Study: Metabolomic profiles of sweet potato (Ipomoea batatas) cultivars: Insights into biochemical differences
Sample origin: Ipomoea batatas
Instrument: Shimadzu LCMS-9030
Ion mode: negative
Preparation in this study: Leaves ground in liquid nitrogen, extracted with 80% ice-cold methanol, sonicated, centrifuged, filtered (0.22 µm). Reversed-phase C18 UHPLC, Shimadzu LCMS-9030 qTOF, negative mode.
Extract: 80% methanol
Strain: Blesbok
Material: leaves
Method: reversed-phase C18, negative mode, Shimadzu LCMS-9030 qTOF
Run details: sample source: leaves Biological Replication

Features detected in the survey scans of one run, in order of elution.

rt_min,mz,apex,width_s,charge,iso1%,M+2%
4.02,516.3408,8.6e2,2,-,-,-
4.02,516.2575,3.1e3,2,-,-,-
4.02,497.3356,3.0e3,4,-,-,-
4.02,431.1363,2.6e3,5,1,34,-
4.02,439.1616,2.4e3,6,-,-,-
4.02,691.1338,2.3e3,7,-,-,-
4.02,452.1401,1.4e3,6,-,-,-
4.02,704.1361,1.2e3,8,-,-,-
4.03,519.1429,2.5e3,6,-,-,-
4.03,553.2296,1.7e3,6,-,-,-
4.03,515.3648,1.5e3,3,-,-,-
4.03,689.1421,1.1e3,2,-,-,-
4.03,788.1639,1.0e3,4,1,73,-
4.03,527.1789,8.3e2,3,-,-,-
4.03,863.2496,8.3e2,3,-,-,-
4.03,505.2089,3.1e3,5,1,33,-
4.03,995.2316,2.1e3,3,-,-,-
4.03,538.1059,2.0e3,15,-,-,-
4.03,841.2574,1.4e3,4,1,66,-
4.03,849.2648,1.4e3,5,1,47,46
4.03,610.2179,1.4e3,4,-,-,-
4.03,339.0526,1.0e3,4,-,-,-
4.03,706.1517,9.2e2,6,-,-,-
4.03,825.2237,8.6e2,6,-,-,-
4.03,549.1657,2.2e3,6,-,-,-
4.03,597.3880,2.1e3,4,1,35,-
4.03,677.2929,1.9e3,5,-,-,-
4.03,193.0178,1.3e3,2,-,-,-
4.03,680.2659,1.2e3,5,-,-,-
4.03,699.1342,1.2e3,5,-,-,-
4.03,702.1345,1.1e3,5,-,-,-
4.03,338.0728,1.0e3,6,-,-,-
4.03,508.2920,8.6e2,5,-,-,-
4.03,612.1815,8.3e2,6,-,-,-
4.04,681.2207,2.8e3,4,-,-,-
4.04,609.1299,1.1e3,4,-,-,-
4.04,548.2225,1.1e3,5,-,-,-
4.04,440.1664,9.6e2,4,-,-,-
4.04,697.3066,9.2e2,3,-,-,-
4.04,281.1396,3.2e3,5,1,21,-
4.04,539.1079,1.7e3,3,-,-,-
4.04,309.1015,1.3e3,5,-,-,-
4.04,996.2317,1.2e3,3,1,67,-
4.04,687.1162,1.1e3,5,-,-,-
4.04,755.2233,1.0e3,7,-,-,-
4.04,307.0874,9.6e2,4,-,-,-
4.04,449.1476,8.5e2,17,-,-,-
4.05,787.1577,1.9e3,6,1,48,-
4.05,836.2110,1.4e3,4,-,-,-
4.05,409.2085,1.1e3,4,-,-,-
4.05,519.2452,2.9e3,5,-,-,-
4.05,679.2625,2.5e3,7,-,-,-
4.05,475.2562,2.0e3,5,1,27,-
4.05,287.1500,2.0e3,4,-,-,-
4.05,520.2387,1.9e3,3,-,-,-
4.05,515.6217,1.6e3,3,-,-,-
4.05,695.2921,1.4e3,8,1,41,-
4.05,547.1905,1.4e3,2,-,-,-
4.05,512.0966,1.3e3,13,-,-,-
4.05,453.1416,1.1e3,5,-,-,-
4.05,333.1385,2.4e3,4,-,-,-
4.05,522.2647,1.9e3,6,-,-,-
4.05,193.1480,1.7e3,4,-,-,-
4.05,353.0163,1.4e3,2,-,-,-
4.05,829.2989,1.2e3,4,-,-,-
4.05,516.0225,1.2e3,2,-,-,-
4.05,565.2321,1.1e3,4,-,-,-
4.05,385.1517,1.1e3,6,-,-,-
4.05,451.2137,9.9e2,11,-,-,-
4.05,903.4455,9.4e2,4,-,-,-
4.06,623.2365,2.6e3,4,1,43,-
4.06,462.2440,2.2e3,6,-,-,-
4.06,513.2263,1.5e3,1,-,-,-
4.06,481.1731,1.4e3,7,-,-,-
4.06,682.2252,1.2e3,5,-,-,-
4.06,518.2220,1.1e3,2,-,-,-
4.06,415.2343,9.7e2,4,-,-,-
4.06,563.2178,8.3e2,2,-,-,-
4.06,495.1516,2.7e3,5,1,37,-
4.06,803.2255,2.5e3,5,1,40,-
4.06,819.3144,2.0e3,3,-,-,-
4.06,548.2402,1.9e3,2,-,-,-
4.06,705.1476,1.8e3,9,-,-,-
4.06,765.2565,1.1e3,3,-,-,-
4.06,595.2054,1.0e3,4,-,-,-
4.06,821.3245,8.8e2,2,-,-,-
4.06,707.2003,3.1e3,4,1,39,-
4.06,457.2453,2.5e3,4,1,33,-
4.06,413.1126,2.5e3,3,1,22,-
4.06,450.2140,1.3e3,5,-,-,-
4.06,539.2243,1.2e3,5,-,-,-
4.06,445.1881,1.1e3,3,-,-,-
4.06,695.2011,9.5e2,3,-,-,-
4.06,563.3084,9.0e2,5,-,-,-
4.06,577.2691,8.6e2,4,-,-,-
4.07,501.2354,2.1e3,7,-,-,-
4.07,431.1925,1.6e3,5,-,-,-
4.07,515.2302,1.5e3,5,-,-,-
4.07,397.1515,1.4e3,8,-,-,-
4.07,806.2057,8.6e2,2,-,-,-
